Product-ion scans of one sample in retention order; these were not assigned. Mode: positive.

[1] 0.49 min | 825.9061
	149.037  0.68
	166.082  0.84
	213.071  0.84
	247.888  0.79
	266.879  0.79
	319.951  0.63
	330.068  0.91
	335.914  0.71
	337.896  0.82
	358.923  0.98
	372.060  0.75
	390.111  0.66
	414.768  0.75
	431.969  0.73
	449.908  0.70
	470.915  0.86
	581.934  1.00
	585.137  0.73
	604.609  0.71
	658.836  0.66
	693.958  0.89
	711.123  0.68

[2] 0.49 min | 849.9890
	156.076  0.29
	269.169  0.28
	297.057  0.32
	372.198  0.26
	376.812  0.32
	405.138  0.29
	442.961  0.24
	454.652  0.27
	505.152  0.29
	514.846  0.25
	538.908  0.31
	585.040  0.24
	588.106  0.24
	625.838  0.26
	631.995  0.35
	636.934  0.32
	656.973  0.38
	692.387  0.38
	697.965  0.28
	750.227  0.26
	757.937  0.27
	808.008  1.00

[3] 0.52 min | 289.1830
	127.091  0.47
	133.108  0.58
	144.096  0.52
	158.067  0.57
	159.082  0.56
	165.084  0.72
	180.980  0.59
	198.104  0.63
	198.920  0.47
	202.129  0.47
	211.146  0.66
	214.156  0.49
	215.016  0.43
	227.945  0.49
	241.016  0.57
	261.899  0.68
	269.029  0.51
	271.181  0.57
	272.166  1.00
	273.218  0.57
	287.092  0.60
	287.126  0.46

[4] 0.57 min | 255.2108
	119.980  0.34
	120.083  0.79
	123.051  0.46
	129.054  0.58
	135.960  0.26
	166.079  0.46
	193.042  0.60
	195.124  0.73
	208.078  0.61
	209.118  0.41
	210.095  0.32
	212.993  0.61
	223.130  0.54
	226.840  0.56
	235.106  0.48
	237.142  0.48
	237.811  0.45
	238.053  0.61
	239.147  1.00
	252.282  0.43
	253.089  0.48
	253.118  1.00

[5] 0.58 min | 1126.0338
	106.915  0.21
	188.069  0.37
	205.094  1.00
	206.093  0.19
	207.100  0.23
	288.209  0.18
	295.064  0.21
	313.135  0.19
	676.281  0.18
	760.382  0.20
	820.859  0.20
	825.781  0.29
	853.988  0.22
	893.033  0.23
	894.366  0.29
	919.904  0.22
	922.019  0.55
	944.866  0.25
	971.998  0.21
	982.075  0.26
	1039.588  0.31
	1087.986  0.26

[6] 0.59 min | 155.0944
	93.031  0.57
	109.062  1.00
	110.068  0.59
	111.043  0.76
	116.026  1.00
	128.021  0.98
	131.971  0.93
	137.028  0.53
	139.821  0.57
	153.090  0.66

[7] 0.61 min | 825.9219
	113.068  0.54
	246.884  0.68
	329.988  0.42
	355.893  0.58
	377.921  0.67
	417.093  0.56
	427.772  0.53
	447.923  0.58
	469.943  0.49
	470.897  0.51
	488.949  0.48
	532.087  0.70
	563.018  0.42
	580.970  0.53
	581.946  0.52
	581.964  0.62
	657.956  0.51
	665.019  0.56
	693.644  0.54
	693.936  1.00
	753.434  0.52
	787.603  0.47

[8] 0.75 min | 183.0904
	97.968  0.48
	108.077  0.47
	110.058  0.47
	124.045  0.50
	125.964  0.40
	125.980  0.37
	126.090  0.38
	127.893  0.44
	128.982  0.48
	136.074  0.37
	137.059  0.44
	140.956  0.61
	140.998  0.44
	141.959  0.98
	141.980  0.41
	155.070  0.52
	159.969  0.41
	165.094  0.42
	166.090  0.47
	169.944  0.61
	181.061  1.00
	181.162  0.41

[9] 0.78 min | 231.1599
	116.067  0.20
	118.080  0.26
	135.951  0.25
	144.988  0.29
	145.039  0.05
	158.989  0.16
	163.049  0.24
	164.039  0.19
	169.083  0.21
	181.202  0.22
	183.115  0.40
	184.125  0.12
	190.966  0.18
	203.181  0.21
	208.966  0.09
	211.143  0.21
	216.969  0.16
	219.008  0.19
	228.925  0.18
	229.006  0.21
	229.120  1.00
	229.151  0.46

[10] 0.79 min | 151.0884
	111.027  0.66
	111.064  0.75
	131.138  0.56
	132.006  1.00
	135.096  0.60
	146.989  0.62

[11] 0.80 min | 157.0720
	97.064  0.20
	103.076  0.51
	109.060  1.00
	110.064  0.80
	111.077  0.93
	115.053  0.85
	116.978  0.72
	128.064  0.54
	131.974  0.80
	137.021  0.85
	138.846  0.30
	139.135  0.46
	140.958  0.31
	141.090  0.49
	141.961  0.87
	143.068  0.69
	149.042  0.95
	155.042  0.90
	155.064  0.61

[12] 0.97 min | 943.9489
	130.067  0.85
	151.016  0.98
	209.072  0.73
	242.970  0.77
	321.105  0.37
	329.909  0.42
	341.000  0.62
	373.862  0.79
	387.780  1.00
	411.185  0.52
	422.333  0.40
	466.929  0.52
	521.332  0.42
	524.787  0.31
	558.895  0.81
	606.000  0.50
	614.021  0.58
	665.796  0.27
	678.902  0.54
	685.900  0.63
	764.020  0.56
	787.387  0.71

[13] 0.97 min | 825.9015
	234.073  0.80
	267.065  0.75
	318.657  0.63
	357.026  0.82
	359.252  0.65
	388.780  0.71
	389.153  0.78
	398.827  0.69
	454.088  0.86
	484.437  0.78
	529.479  1.00
	619.185  0.71
	635.780  0.78
	650.328  0.76
	694.741  0.76
	705.002  0.86
	725.851  0.67
	729.807  0.71
	766.911  0.78
	767.677  0.82
	779.083  0.76
	821.992  0.67

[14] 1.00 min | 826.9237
	143.075  0.66
	275.211  0.83
	397.909  0.94
	401.147  0.87
	403.922  0.72
	454.075  0.57
	464.104  0.74
	538.866  0.58
	575.931  0.64
	590.962  0.58
	595.110  0.64
	632.833  0.62
	633.043  0.62
	649.080  0.53
	653.748  0.64
	693.918  0.72
	730.447  0.81
	730.996  1.00
	731.271  0.57
	776.624  0.79
	791.552  0.85
	826.934  0.62

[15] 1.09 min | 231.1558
	109.054  0.12
	109.089  0.41
	113.000  0.54
	116.067  0.32
	118.076  0.35
	132.103  0.54
	139.074  0.51
	144.905  0.36
	144.960  0.93
	155.118  0.22
	158.956  0.24
	179.217  0.07
	183.112  1.00
	184.117  0.38
	187.064  0.32
	207.957  0.35
	211.143  0.35
	212.096  0.40
	212.163  0.13
	229.121  0.70
	229.154  0.50

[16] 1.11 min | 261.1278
	130.051  0.27
	132.106  1.00
	132.903  0.27
	133.101  0.20
	136.056  0.28
	177.012  0.25
	198.116  0.43
	203.036  0.29
	243.128  0.20
	244.114  0.24
	246.144  0.27

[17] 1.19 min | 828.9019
	142.937  0.40
	199.072  0.41
	323.184  0.40
	411.056  0.48
	414.663  0.29
	459.958  0.39
	472.899  0.36
	538.912  0.38
	561.914  0.37
	603.166  0.41
	618.932  0.40
	628.644  0.41
	655.494  0.45
	758.885  0.63
	798.819  0.37
	812.902  0.29
	815.492  0.36
	825.978  1.00
	826.064  0.40
	826.125  0.39
	826.948  0.48
	827.006  0.37

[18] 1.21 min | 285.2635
	114.092  0.64
	115.070  0.60
	133.087  0.49
	136.923  0.56
	143.111  0.55
	161.096  0.71
	183.106  0.53
	192.987  0.47
	213.007  0.57
	217.075  0.49
	225.108  0.77
	227.095  0.47
	237.007  0.40
	238.988  0.45
	241.925  0.44
	243.236  0.61
	245.068  0.40
	247.072  0.45
	249.106  0.47
	254.033  1.00
	283.110  0.49

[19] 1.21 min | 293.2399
	123.051  0.29
	125.835  0.29
	128.991  0.22
	139.040  0.48
	142.119  0.31
	154.002  0.26
	160.134  0.78
	161.129  0.20
	165.057  0.43
	177.065  0.26
	183.096  0.33
	190.897  0.22
	224.043  0.29
	246.003  0.25
	248.165  0.23
	249.022  0.23
	251.105  0.24
	258.970  0.26
	273.210  0.22
	291.083  0.28
	291.136  0.20
	293.241  1.00

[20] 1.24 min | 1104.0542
	181.087  0.21
	182.953  0.30
	183.101  1.00
	224.121  0.38
	383.115  0.34
	554.846  0.18
	742.832  0.22
	768.007  0.24
	815.759  0.27
	843.720  0.21
	877.792  0.29
	905.686  0.31
	907.406  0.26
	928.914  0.29
	935.044  0.21
	944.017  0.20
	949.516  0.21
	993.848  0.29
	1021.911  0.18
	1054.199  0.20
	1059.905  0.32
	1091.988  0.25

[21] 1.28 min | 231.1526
	113.965  0.20
	114.084  0.18
	116.075  0.23
	118.026  0.20
	118.086  0.18
	132.097  0.20
	134.939  0.23
	144.986  0.24
	146.897  0.19
	148.976  0.22
	167.068  0.21
	168.071  0.20
	169.133  0.20
	183.111  0.25
	184.112  0.24
	190.974  0.21
	191.985  0.21
	193.014  0.23
	211.112  0.20
	214.010  0.20
	229.034  0.21
	229.119  1.00

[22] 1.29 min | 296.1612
	144.163  0.38
	173.826  0.36
	183.101  1.00
	183.133  0.25
	184.101  0.23
	193.831  0.41
	200.081  0.37
	214.013  0.36
	235.081  0.34
	236.175  0.43
	257.246  0.50
	279.067  0.33
	281.072  0.32
	294.254  0.61

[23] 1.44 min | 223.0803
	87.073  0.66
	100.891  0.53
	100.985  0.60
	107.045  0.85
	115.966  0.31
	128.140  0.69
	141.956  0.55
	149.059  0.53
	152.972  0.47
	161.101  0.81
	169.078  0.52
	179.033  0.45
	179.982  0.45
	180.087  0.63
	180.977  0.63
	182.953  0.50
	182.982  0.60
	195.191  0.95
	199.139  0.56
	208.043  0.50
	216.135  1.00
	218.908  0.53

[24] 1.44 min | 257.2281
	120.117  0.65
	121.092  0.78
	141.057  0.09
	153.070  0.59
	158.961  0.44
	163.146  0.59
	184.007  0.65
	187.067  0.75
	195.912  1.00
	196.988  0.32
	210.924  0.51
	216.975  0.54
	235.958  0.31
	237.109  0.62
	238.893  0.43
	239.062  0.69
	239.092  0.71
	239.142  0.51
	255.062  0.46
	255.107  0.82

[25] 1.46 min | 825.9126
	294.996  0.91
	381.291  1.00
	447.102  0.72
	452.881  0.64
	522.943  0.50
	534.722  0.65
	581.941  0.55
	596.700  0.53
	685.161  0.43
	693.935  0.48
	727.885  0.45
	729.067  0.78
	733.846  0.67
	735.994  0.52
	737.933  0.71
	762.905  0.67
	769.952  0.40
	770.090  0.33
	772.096  0.72
	793.128  0.90
	812.229  0.41
	822.011  0.50

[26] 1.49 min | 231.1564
	105.031  0.33
	111.054  0.25
	112.956  0.20
	117.068  0.32
	118.090  0.24
	132.104  1.00
	144.959  0.20
	145.077  0.29
	161.959  0.23
	163.963  0.36
	169.110  0.31
	182.964  0.25
	183.115  0.19
	189.957  0.24
	190.972  0.20
	202.040  0.23
	212.088  0.21
	212.157  0.31
	215.039  0.23
	229.094  0.28
	229.152  0.26
	229.182  0.22

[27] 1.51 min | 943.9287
	309.023  0.45
	404.855  0.47
	446.959  0.81
	498.249  0.98
	530.805  0.40
	595.048  0.57
	646.984  0.11
	674.783  0.68
	723.795  0.32
	746.826  1.00
	787.813  0.70
	802.504  0.87
	840.835  0.79
	857.018  0.40
	861.194  0.74
	872.719  0.66
	880.089  0.68
	910.750  0.64

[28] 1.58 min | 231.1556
	116.075  0.63
	118.089  0.63
	127.158  0.60
	128.953  0.66
	132.100  1.00
	133.963  0.57
	144.961  0.61
	148.104  0.72
	158.019  0.57
	169.117  0.54
	177.076  0.69
	178.074  0.61
	182.980  0.63
	185.165  0.56
	192.984  0.56
	195.105  0.59
	211.098  0.68
	216.091  0.74
	225.943  0.55
	229.106  0.91
	229.156  0.64
	229.248  0.75

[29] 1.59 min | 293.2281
	103.052  0.18
	119.043  0.24
	120.076  0.19
	121.005  0.22
	123.042  0.24
	132.097  0.24
	139.039  0.21
	140.040  0.21
	147.038  0.19
	160.131  1.00
	166.054  0.19
	166.087  0.23
	183.090  0.19
	200.053  0.25
	209.081  0.20
	235.161  0.19
	237.223  0.26
	239.968  0.21
	247.107  0.25
	248.059  0.27
	275.056  0.24
	278.103  0.18

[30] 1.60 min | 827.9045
	176.000  0.25
	227.936  0.22
	229.923  0.16
	245.896  0.15
	255.931  0.15
	266.880  0.18
	283.905  0.15
	308.844  0.19
	313.918  0.21
	337.902  0.22
	342.910  0.22
	355.914  0.15
	358.879  0.15
	421.091  0.15
	502.995  0.19
	556.828  0.16
	645.871  0.17
	691.829  0.17
	702.939  0.22
	740.249  0.15
	762.927  0.19
	825.964  1.00

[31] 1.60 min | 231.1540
	113.961  0.32
	117.064  0.40
	121.038  0.36
	128.953  0.33
	128.985  0.42
	132.100  0.33
	133.103  0.48
	146.122  0.35
	148.096  0.34
	157.110  0.50
	169.094  0.36
	173.079  0.37
	175.971  0.52
	183.098  0.33
	185.165  1.00
	187.127  0.56
	191.968  0.34
	191.996  0.35
	195.100  0.34
	206.037  0.43
	211.092  0.36
	229.212  0.32

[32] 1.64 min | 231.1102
	111.115  0.53
	114.959  0.61
	116.065  0.39
	118.938  0.50
	119.945  0.35
	123.040  1.00
	123.972  0.74
	132.102  0.79
	133.947  0.24
	146.997  0.62
	169.089  0.62
	183.080  0.61
	184.118  0.62
	187.160  0.17
	188.975  0.50
	192.068  0.56
	202.125  0.51
	211.207  0.39
	229.073  0.72
	229.149  0.47

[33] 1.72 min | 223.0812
	79.918  0.90
	97.971  0.59
	123.892  1.00
	124.991  1.00
	128.988  0.96
	141.959  0.59
	149.018  0.86
	167.108  0.57
	176.069  0.71
	182.961  0.98
	183.959  0.75
	188.002  0.71
	190.997  0.65
	195.075  0.69
	207.026  0.71
	209.188  0.94
	219.018  0.51
	221.076  0.86

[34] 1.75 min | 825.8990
	321.242  0.96
	322.996  0.80
	339.654  0.91
	339.698  0.89
	415.187  0.64
	461.956  0.59
	498.938  0.79
	504.184  0.57
	538.868  0.64
	562.978  0.63
	569.005  0.61
	579.808  0.68
	622.887  0.75
	640.387  1.00
	640.744  0.66
	665.490  0.80
	672.814  0.68
	741.534  0.64
	769.103  0.73
	774.715  0.66
	822.028  0.68
	823.014  0.59

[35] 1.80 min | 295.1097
	75.109  0.17
	120.081  0.18
	127.044  0.17
	143.090  0.19
	160.093  0.13
	160.135  1.00
	166.089  0.17
	167.093  0.17
	188.071  0.17
	232.090  0.14
	233.146  0.11
	234.049  0.22
	235.098  0.18
	235.137  0.12
	249.023  0.19
	255.251  0.12
	257.255  0.18
	259.106  0.11
	262.103  0.14
	276.157  0.11
	278.101  0.13
	293.238  0.32

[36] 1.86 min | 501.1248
	98.972  0.77
	112.990  1.00
	137.061  0.62
	153.064  0.77
	158.897  0.61
	167.067  0.57
	185.081  0.77
	189.011  0.59
	226.114  0.80
	271.822  0.57
	337.194  0.66
	343.110  0.66
	354.895  0.95
	377.927  0.93
	390.982  0.93
	403.132  0.64
	404.820  0.73
	407.085  0.64
	409.107  0.62
	411.034  0.71
	453.950  0.66
	484.097  0.64

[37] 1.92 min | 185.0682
	97.965  0.25
	100.928  0.16
	113.955  0.17
	123.079  0.18
	124.005  0.22
	125.059  0.37
	129.069  0.19
	132.084  0.14
	137.091  0.18
	141.960  0.15
	143.040  0.15
	144.977  0.14
	147.074  0.19
	155.102  0.18
	163.040  0.21
	164.905  0.16
	165.092  0.38
	166.091  0.19
	167.103  0.19
	169.118  0.14
	170.017  0.17
	183.101  1.00

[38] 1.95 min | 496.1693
	87.087  0.34
	130.068  0.34
	138.035  0.39
	153.053  0.54
	167.072  0.35
	168.059  0.34
	182.058  0.28
	185.086  1.00
	209.080  0.54
	227.100  0.31
	239.088  0.28
	252.095  0.37
	295.124  0.29
	297.152  0.39
	297.234  0.28
	299.151  0.29
	323.007  0.28
	326.051  0.34
	373.188  0.31
	398.487  0.37
	429.057  0.31
	453.192  0.32

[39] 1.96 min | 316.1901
	133.027  0.62
	137.964  0.46
	167.072  0.58
	173.127  0.55
	182.048  0.55
	184.170  0.55
	194.071  0.56
	197.079  1.00
	204.043  0.46
	209.092  0.64
	210.082  0.50
	216.124  0.55
	223.102  0.50
	227.085  0.49
	227.178  0.46
	235.092  0.47
	243.279  0.68
	251.096  0.61
	277.048  0.46
	278.059  0.51
	299.114  0.52
	313.909  0.66

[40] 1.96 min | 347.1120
	123.045  0.13
	151.813  0.11
	153.054  0.15
	154.067  0.13
	161.211  0.10
	163.038  0.09
	164.985  0.09
	170.059  0.09
	171.106  0.10
	185.081  1.00
	186.083  0.33
	190.099  0.11
	213.078  0.11
	221.047  0.10
	239.149  0.10
	251.110  0.11
	255.080  0.09
	281.137  0.10
	296.034  0.10
	305.143  0.14
	316.234  0.11
	328.085  0.11

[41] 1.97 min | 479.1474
	101.134  0.47
	136.078  0.38
	139.070  0.38
	155.025  0.49
	184.073  0.43
	185.081  0.80
	206.086  0.44
	209.084  1.00
	211.058  0.49
	233.083  0.40
	251.097  0.42
	280.000  0.46
	281.100  0.59
	291.082  0.71
	293.101  0.42
	299.122  0.47
	317.137  0.39
	330.703  0.50
	347.070  0.40
	381.142  0.42
	397.122  0.49
	477.114  0.49

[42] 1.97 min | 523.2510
	126.091  0.75
	136.050  0.69
	145.092  0.75
	167.067  0.84
	174.029  0.60
	197.079  0.65
	200.119  0.71
	242.067  0.84
	247.030  0.58
	260.110  0.75
	289.020  0.65
	302.140  0.65
	303.088  0.58
	311.021  0.80
	320.046  0.78
	326.763  0.80
	327.040  0.58
	334.995  0.56
	395.253  1.00
	400.154  0.93
	484.274  0.75
	507.475  0.73

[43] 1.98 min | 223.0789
	106.943  0.53
	114.110  0.57
	119.087  0.45
	141.957  0.50
	145.100  0.48
	161.115  0.39
	164.084  0.41
	165.059  0.38
	165.092  0.48
	171.093  0.50
	174.079  0.45
	177.077  0.42
	178.053  0.41
	182.989  0.39
	189.017  0.39
	199.152  0.44
	203.069  0.40
	203.097  0.40
	204.063  0.38
	205.082  0.41
	207.140  0.40
	211.054  1.00

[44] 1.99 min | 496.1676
	110.027  0.43
	125.055  0.43
	153.052  0.86
	154.058  0.52
	161.057  0.41
	167.075  0.54
	167.093  0.39
	170.068  0.49
	181.053  0.48
	182.061  0.39
	185.078  1.00
	192.894  0.61
	198.086  0.40
	200.066  0.50
	281.115  0.39
	283.072  0.45
	297.132  0.42
	311.109  0.42
	318.119  0.50
	347.148  0.40
	384.064  0.50
	488.223  0.49

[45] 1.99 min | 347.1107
	81.086  0.11
	125.057  0.26
	127.040  0.12
	129.855  0.11
	139.035  0.12
	142.919  0.13
	153.055  0.30
	154.041  0.10
	155.028  0.10
	176.088  0.12
	185.079  1.00
	185.114  0.13
	186.083  0.10
	202.069  0.13
	240.163  0.12
	268.062  0.11
	272.105  0.15
	288.090  0.12
	307.173  0.13
	319.181  0.14
	345.045  0.11
	345.160  0.16

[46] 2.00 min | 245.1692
	113.071  0.68
	114.968  0.59
	116.908  0.43
	124.991  0.51
	127.952  0.62
	133.076  0.49
	136.045  0.55
	143.100  0.57
	144.104  0.54
	146.910  0.59
	153.047  0.48
	182.155  0.54
	183.026  0.55
	183.096  0.57
	199.177  0.52
	205.141  0.67
	207.038  0.59
	227.127  0.41
	229.217  0.43
	231.845  0.55
	243.102  0.77
	243.181  1.00

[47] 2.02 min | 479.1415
	155.876  0.47
	167.067  0.42
	177.093  0.36
	184.073  0.76
	185.081  0.35
	186.098  0.38
	187.087  0.38
	190.113  0.35
	208.956  0.36
	209.083  0.68
	223.096  0.35
	227.093  1.00
	251.088  0.36
	260.062  0.38
	263.126  0.45
	281.109  0.88
	311.121  0.40
	329.127  0.37
	390.173  0.42
	432.144  0.38
	434.138  0.38
	437.745  0.48

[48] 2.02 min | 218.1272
	81.093  0.45
	98.960  0.36
	105.066  0.43
	116.068  0.59
	118.055  0.29
	129.067  0.37
	129.091  0.40
	143.067  0.57
	148.012  0.47
	149.082  0.43
	152.086  0.64
	156.033  0.42
	167.108  0.40
	173.101  0.39
	174.108  0.37
	176.948  0.49
	183.103  1.00
	184.108  0.52
	195.025  0.48
	199.017  0.37
	199.135  0.35

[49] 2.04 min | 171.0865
	95.081  0.19
	100.950  0.18
	105.028  0.20
	110.036  0.34
	111.006  0.32
	113.966  0.42
	114.040  0.05
	125.060  0.29
	125.872  0.24
	126.028  0.29
	126.944  0.20
	128.024  0.31
	128.985  0.23
	130.009  0.14
	132.000  0.19
	141.051  0.29
	143.046  0.35
	149.970  0.24
	151.961  0.21
	152.002  0.24
	169.047  1.00
	169.087  0.29

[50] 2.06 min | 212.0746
	114.091  0.73
	121.060  0.82
	125.984  0.82
	133.097  0.63
	142.979  0.70
	155.107  0.91
	167.018  0.66
	167.067  0.54
	172.979  0.82
	193.138  1.00
	195.106  0.82
	197.118  0.89
	207.999  0.57

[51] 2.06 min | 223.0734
	121.062  0.55
	122.935  0.17
	126.968  0.69
	127.076  0.52
	139.037  0.78
	166.096  0.58
	172.970  0.23
	178.979  0.66
	180.072  1.00
	189.088  0.56
	189.129  0.88
	204.931  0.66
	205.039  0.66
	205.102  0.59
	207.068  0.28
	209.137  0.33
	211.018  0.39

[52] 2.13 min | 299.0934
	131.157  0.71
	137.076  0.62
	150.029  0.66
	177.109  0.68
	181.065  0.66
	183.070  0.61
	227.881  0.68
	239.156  0.83
	239.227  0.77
	251.095  0.68
	253.060  0.75
	259.059  0.78
	266.164  0.75
	268.070  0.93
	270.067  0.91
	271.092  0.62
	276.115  0.65
	279.232  0.65
	280.124  0.73
	281.104  0.66
	283.175  0.64
	297.132  1.00

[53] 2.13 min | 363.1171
	148.015  0.56
	153.054  0.48
	166.086  0.53
	167.071  0.47
	167.121  0.60
	176.107  0.61
	181.049  0.99
	182.056  0.68
	185.081  0.64
	197.088  0.46
	198.067  0.46
	219.143  0.51
	225.133  0.52
	241.093  0.59
	246.134  0.53
	247.046  0.51
	249.109  0.49
	284.098  0.55
	301.141  0.46
	306.246  0.54
	325.165  0.58
	345.127  1.00

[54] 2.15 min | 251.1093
	133.838  0.20
	186.057  0.82
	189.050  0.87
	194.068  0.64
	201.114  0.75
	203.042  1.00
	204.111  0.89
	211.038  0.87
	225.119  0.98
	228.289  0.27
	231.115  0.20
	239.036  0.69
	249.071  0.85

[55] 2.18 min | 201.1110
	90.050  0.26
	97.928  0.12
	109.100  0.22
	110.067  0.25
	113.056  0.27
	118.983  0.21
	123.097  0.20
	135.077  0.18
	140.105  1.00
	141.058  0.27
	145.950  0.14
	156.137  0.18
	158.117  0.72
	167.069  0.37
	181.085  0.23
	182.094  0.20
	183.116  0.14
	184.962  0.05
	187.101  0.15
	199.092  0.49

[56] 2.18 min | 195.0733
	100.994  0.60
	109.036  0.45
	114.093  0.81
	119.043  0.40
	133.111  0.53
	138.067  0.72
	139.066  0.51
	151.048  0.53
	163.076  0.55
	169.981  0.35
	174.069  0.77
	179.069  0.65
	181.045  0.59
	187.924  0.21
	193.082  1.00

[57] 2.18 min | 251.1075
	110.040  0.92
	124.942  0.58
	153.989  0.76
	155.105  0.75
	162.008  0.69
	165.054  0.73
	165.087  0.73
	192.096  0.92
	192.983  0.85
	199.107  0.63
	201.078  0.97
	203.075  0.56
	205.073  0.32
	208.077  0.64
	209.117  0.75
	211.003  0.58
	217.109  1.00
	227.043  0.76
	228.072  0.88
	231.067  0.83
	235.059  0.12
	249.151  0.81

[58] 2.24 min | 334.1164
	88.016  0.29
	94.046  0.34
	123.042  0.25
	136.052  0.30
	137.060  0.97
	138.060  0.51
	149.058  0.33
	151.032  0.46
	155.065  0.28
	157.131  0.24
	166.091  0.25
	167.068  1.00
	182.088  0.24
	199.076  0.29
	205.096  0.25
	238.052  0.29
	239.107  0.30
	259.065  0.28
	261.154  0.29
	275.124  0.27
	283.099  0.40
	287.189  0.27

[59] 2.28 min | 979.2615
	110.069  0.34
	169.020  0.26
	201.013  0.31
	274.715  0.31
	362.923  0.32
	374.659  0.30
	453.138  0.25
	479.169  0.27
	486.160  0.27
	497.200  0.25
	501.158  1.00
	501.215  0.37
	501.268  0.25
	502.181  0.27
	518.746  0.25
	629.598  0.27
	643.632  0.28
	695.004  0.25
	740.248  0.31
	797.146  0.27
	818.007  0.28
	976.368  0.30

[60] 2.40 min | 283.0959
	112.999  0.44
	120.079  0.52
	130.086  0.51
	137.059  0.41
	172.011  0.53
	187.150  0.53
	194.110  0.47
	206.098  0.58
	209.039  0.57
	209.080  0.43
	223.100  0.50
	224.054  0.60
	225.107  0.49
	225.221  0.42
	244.227  0.49
	247.132  0.54
	249.156  0.52
	263.124  0.52
	265.101  0.44
	267.008  0.51
	267.070  0.59
	281.129  1.00

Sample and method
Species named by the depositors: Homo sapiens
Instrument: maXis
Project: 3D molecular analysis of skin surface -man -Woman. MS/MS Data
